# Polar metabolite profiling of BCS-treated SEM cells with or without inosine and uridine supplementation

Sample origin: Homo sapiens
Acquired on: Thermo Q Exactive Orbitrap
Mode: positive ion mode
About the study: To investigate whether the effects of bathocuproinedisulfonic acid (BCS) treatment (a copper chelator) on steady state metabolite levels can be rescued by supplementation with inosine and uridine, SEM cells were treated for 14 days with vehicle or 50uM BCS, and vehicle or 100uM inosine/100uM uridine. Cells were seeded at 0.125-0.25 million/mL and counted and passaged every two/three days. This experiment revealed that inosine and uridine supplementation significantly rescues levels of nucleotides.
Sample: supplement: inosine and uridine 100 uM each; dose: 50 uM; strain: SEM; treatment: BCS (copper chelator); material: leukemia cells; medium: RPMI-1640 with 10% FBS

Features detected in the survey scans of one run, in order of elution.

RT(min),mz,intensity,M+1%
7.27,221.065,9.6e4,-
7.27,310.310,7.4e4,-
7.29,174.128,1.1e5,-
7.29,413.021,1.1e5,-
7.31,277.102,3.1e5,-
7.31,178.071,1.9e5,-
7.31,230.006,1.6e5,-
7.31,335.058,1.4e5,-
7.31,152.034,1.1e5,-
7.31,430.000,8.3e4,-
7.33,202.071,8.0e5,-
7.33,319.076,2.7e5,-
7.33,316.063,2.3e5,-
7.33,191.102,1.6e5,-
7.33,166.090,1.3e5,-
7.33,286.061,1.1e5,-
7.33,118.065,1.0e5,-
7.33,344.227,7.9e4,-
7.35,273.058,2.6e5,-
7.37,256.042,1.4e5,-
7.39,131.162,2.7e5,-
7.39,375.198,1.6e5,-
7.39,343.043,1.2e5,-
7.39,681.482,9.8e4,-
7.40,194.117,2.5e5,-
7.40,162.076,2.1e5,-
7.40,114.091,2.0e5,-
7.40,445.382,1.5e5,-
7.40,410.373,1.4e5,-
7.40,314.146,1.3e5,-
7.40,175.148,1.3e5,-
7.40,149.060,1.1e5,-
7.42,258.121,4.4e5,-
7.42,251.185,2.2e5,-
7.42,281.139,1.7e5,-
7.42,314.084,1.4e5,-
7.42,280.162,1.2e5,-
7.42,242.065,1.1e5,-
7.42,179.064,1.0e5,-
7.46,125.000,8.6e5,-
